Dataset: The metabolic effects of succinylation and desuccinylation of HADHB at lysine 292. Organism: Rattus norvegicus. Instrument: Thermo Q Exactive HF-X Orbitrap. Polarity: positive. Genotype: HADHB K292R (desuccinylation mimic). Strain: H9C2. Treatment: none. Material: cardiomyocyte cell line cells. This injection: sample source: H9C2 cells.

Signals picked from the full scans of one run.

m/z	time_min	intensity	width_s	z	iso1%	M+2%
95.0608	3.78	8.7e5	29	-	-	-
163.1120	3.78	8.0e5	5	-	-	-
737.0797	3.80	2.9e6	7	3	127	-
259.2023	3.80	2.0e6	6	-	-	-
230.0850	3.81	1.9e6	8	-	-	-
540.1603	3.81	1.5e6	7	-	-	-
593.1577	3.81	1.2e6	13	-	-	-
515.1715	3.81	1.0e6	8	-	-	-
369.1864	3.82	1.1e6	5	-	-	-
270.5843	3.82	1.0e6	4	-	-	-
178.0862	3.82	8.9e5	6	-	-	-
647.8378	3.82	7.5e5	3	-	-	-
109.0654	3.83	3.9e6	10	-	-	-
169.0858	3.83	2.9e6	8	-	-	-
663.0689	3.83	1.3e6	7	-	-	-
611.8156	3.83	1.3e6	5	2	102	-
592.9870	3.83	1.2e6	8	-	-	-
534.9545	3.83	1.1e6	5	3	115	-
486.2364	3.83	1.1e6	5	-	-	-
780.6940	3.83	9.7e5	5	-	-	-
236.9569	3.83	9.2e5	30	-	-	-
180.0445	3.83	8.7e5	34	-	-	-
575.2878	3.85	6.4e6	5	1	28	-
597.2646	3.85	3.0e6	4	1	21	-
683.2395	3.85	1.3e6	6	-	-	-
690.6234	3.85	1.1e6	5	3	116	-
207.1000	3.85	9.6e5	17	-	-	-
290.1426	3.86	3.2e6	5	-	-	-
662.8112	3.86	1.0e6	8	2	101	-
123.0808	3.87	7.8e6	12	1	9	-
165.0911	3.87	5.0e6	5	1	10	-
183.1016	3.87	3.7e6	8	-	-	-
221.1152	3.87	1.8e6	6	-	-	-
200.1286	3.87	9.9e5	8	-	-	-
486.9527	3.87	9.9e5	8	-	-	-
85.0653	3.87	8.6e5	26	-	-	-
208.1696	3.87	7.5e5	3	-	-	-
205.0848	3.88	2.1e6	11	-	-	-
815.8272	3.88	1.5e6	4	-	-	-
216.1598	3.88	9.8e5	8	-	-	-
468.0912	3.88	8.6e5	4	-	-	-
153.0913	3.90	5.2e6	10	-	-	-
171.1016	3.90	3.9e6	10	-	-	-
125.0600	3.90	8.2e5	27	-	-	-
487.1188	3.90	7.4e5	5	-	-	-
188.1280	3.91	3.9e6	9	-	-	-
125.0961	3.91	3.5e6	15	-	-	-
130.1226	3.91	7.6e5	8	-	-	-
251.1860	3.92	2.7e6	9	-	-	-
128.1073	3.93	1.9e6	8	-	-	-
193.0839	3.93	1.3e6	11	-	-	-
202.1437	3.93	1.1e6	12	-	-	-
89.0088	3.93	7.6e5	14	-	-	-
326.1054	3.93	7.4e5	5	-	-	-
273.1673	3.95	2.8e6	9	-	-	-
116.1075	3.95	2.2e6	6	-	-	-
417.5329	3.95	1.3e6	14	-	-	-
646.8304	3.95	1.2e6	4	-	-	-
174.0586	3.95	1.1e6	7	-	-	-
873.9420	3.95	1.1e6	5	-	-	-
417.8177	3.95	1.0e6	7	-	-	-
537.1657	3.95	8.0e5	17	-	-	-
331.1092	3.96	2.2e6	5	-	-	-
434.1957	3.96	1.3e6	10	-	-	-
532.1427	3.96	1.2e6	5	-	-	-
128.0531	3.96	8.6e5	5	-	-	-
271.1523	3.96	7.6e5	6	-	-	-
131.0856	3.97	3.9e6	5	-	-	-
754.4909	3.97	1.8e6	7	-	-	-
360.2003	3.97	9.3e5	3	-	-	-
129.0547	3.97	8.2e5	16	-	-	-
172.0424	3.98	2.8e6	5	-	-	-
933.2823	3.98	2.2e6	5	-	-	-
754.3678	3.98	1.2e6	5	-	-	-
346.1871	3.98	1.1e6	4	-	-	-
862.2720	3.98	9.0e5	7	-	-	-
584.3547	3.98	8.7e5	5	-	-	-
132.0658	3.98	7.5e5	11	-	-	-
112.8959	3.98	7.4e5	20	-	-	-
881.4889	4.01	3.6e6	8	-	-	-
630.3587	4.01	2.5e6	5	2	58	-
754.6160	4.01	1.3e6	11	-	-	-
525.1476	4.01	1.3e6	4	-	-	-
149.0962	4.01	8.4e5	44	-	-	-
115.9646	4.01	7.8e5	11	-	-	-
183.1382	4.01	7.6e5	21	-	-	-
430.3006	4.01	7.5e5	5	-	-	-
315.1083	4.02	4.6e6	5	-	-	-
732.7902	4.02	3.9e6	7	-	-	-
173.0801	4.02	3.6e6	7	-	-	-
732.9824	4.02	2.7e6	5	-	-	-
135.0807	4.02	2.2e6	8	-	-	-
508.3001	4.02	1.8e6	6	2	58	-
271.1155	4.02	1.3e6	5	-	-	-
606.3705	4.02	1.2e6	5	-	-	-
207.1593	4.02	8.2e5	6	-	-	-
217.1067	4.04	9.8e6	6	1	9	-
239.0895	4.04	5.6e6	6	-	-	-
211.1332	4.04	4.3e6	8	-	-	-
732.5901	4.04	3.5e6	5	-	-	-
299.1489	4.04	3.0e6	8	-	-	-
246.1702	4.04	2.9e6	7	-	-	-
234.1336	4.04	2.7e6	7	-	-	-
229.1422	4.04	1.5e6	13	-	-	-
733.1866	4.04	1.4e6	6	-	-	-
321.1309	4.04	1.2e6	7	-	-	-
155.0705	4.04	9.9e5	13	-	-	-
114.0736	4.04	8.3e5	5	-	-	-
380.2174	4.04	7.8e5	5	-	-	-
251.1259	4.05	2.7e6	8	-	-	-
793.6985	4.05	2.2e6	5	-	-	-
604.2193	4.05	2.0e6	5	-	-	-
732.3867	4.05	1.8e6	8	-	-	-
329.1580	4.05	9.8e5	5	-	-	-
124.0395	4.05	7.8e5	37	-	-	-
133.1013	4.05	7.7e5	6	-	-	-
234.1489	4.06	2.9e6	5	-	-	-
317.1890	4.06	2.3e6	5	-	-	-
293.1856	4.06	9.2e5	7	-	-	-
75.0640	4.07	6.2e6	236	-	-	-
174.1854	4.07	2.0e6	5	-	-	-
884.3907	4.07	1.4e6	5	-	-	-
933.8646	4.07	1.3e6	9	-	-	-
628.3822	4.07	1.1e6	7	-	-	-
684.1980	4.07	1.1e6	8	-	-	-
882.8883	4.08	6.3e6	5	2	146	-
599.2833	4.08	9.7e5	5	-	-	-
237.1472	4.08	8.5e5	5	-	-	-
835.3048	4.10	3.6e6	6	-	-	-
104.0305	4.10	9.6e5	79	-	-	-
111.5413	4.10	8.0e5	44	-	-	-
80.0500	4.11	9.1e6	68	-	-	-
302.9876	4.11	6.6e6	6	-	-	-
548.5439	4.11	6.6e6	6	-	-	-
548.2958	4.11	6.1e6	6	2	65	-
234.9990	4.11	4.7e6	6	-	-	-
208.9925	4.11	1.8e6	7	-	-	-
177.0120	4.11	1.5e6	7	-	-	-
287.1134	4.11	1.5e6	5	-	-	-
201.0062	4.11	1.1e6	5	-	-	-
111.0163	4.11	7.9e5	10	-	-	-
192.0509	4.12	2.7e6	5	-	-	-
880.9452	4.12	2.5e6	5	-	-	-
549.0474	4.12	1.8e6	7	-	-	-
209.9920	4.12	1.7e6	5	-	-	-
880.1029	4.12	1.3e6	7	-	-	-
731.3862	4.12	1.1e6	7	-	-	-
149.0451	4.14	6.5e6	6	-	-	-
167.0554	4.14	3.9e6	6	-	-	-
191.0551	4.14	2.5e6	5	-	-	-
731.0575	4.14	1.7e6	7	-	-	-
242.0577	4.14	1.5e6	5	-	-	-
611.1827	4.14	9.8e5	26	-	-	-
335.2782	4.14	7.6e5	4	-	-	-
197.1177	4.15	5.3e6	7	-	-	-
333.1478	4.15	5.1e6	6	1	19	-
255.1586	4.15	9.6e5	26	-	-	-
195.0054	4.15	8.4e5	20	-	-	-
282.1522	4.16	2.1e6	4	-	-	-
300.1630	4.16	1.5e6	5	-	-	-
563.0508	4.16	1.1e6	7	-	-	-
313.1617	4.17	3.3e6	6	-	-	-
179.1066	4.17	1.6e6	17	-	-	-
118.0472	4.17	1.6e6	135	-	-	-
262.2371	4.17	1.3e6	5	-	-	-
410.1413	4.17	1.0e6	3	-	-	-
714.8958	4.17	9.7e5	7	-	-	-
164.0666	4.17	8.6e5	22	-	-	-
881.5463	4.18	4.6e6	7	1	50	-
141.0912	4.18	3.5e6	7	-	-	-
991.6193	4.18	3.1e6	3	-	-	-
178.1025	4.18	1.1e6	4	-	-	-
274.1647	4.18	1.1e6	8	-	-	-
264.0472	4.20	2.8e6	7	-	-	-
234.2067	4.20	2.5e6	5	-	-	-
266.0481	4.20	2.5e6	7	-	-	-
216.1956	4.20	1.8e6	5	-	-	-
140.0686	4.20	1.3e6	43	-	-	-
562.5491	4.20	1.2e6	5	-	-	-
268.0437	4.20	1.2e6	4	-	-	-
128.0756	4.20	9.4e5	3	-	-	-
363.2275	4.20	9.1e5	4	-	-	-
239.1270	4.20	7.8e5	12	-	-	-
889.8994	4.21	3.6e6	4	2	97	-
488.1534	4.21	3.5e6	4	-	-	-
166.0321	4.21	2.8e6	4	-	-	-
110.0651	4.21	2.0e6	6	-	-	-
352.2113	4.21	1.9e6	11	-	-	-
248.0761	4.21	1.7e6	6	-	-	-
793.6993	4.21	1.6e6	7	-	-	-
180.1592	4.22	8.7e6	13	1	8	-
456.1260	4.22	5.1e6	6	1	28	-
89.0601	4.22	3.0e6	25	-	-	-
201.0888	4.22	9.6e5	13	-	-	-
279.1211	4.22	9.6e5	7	-	-	-
129.0546	4.22	8.1e5	10	-	-	-
192.1018	4.23	2.8e6	6	-	-	-
186.1181	4.23	1.8e6	25	-	-	-
881.4912	4.25	4.9e6	9	-	-	-
991.7367	4.25	1.5e6	4	-	-	-
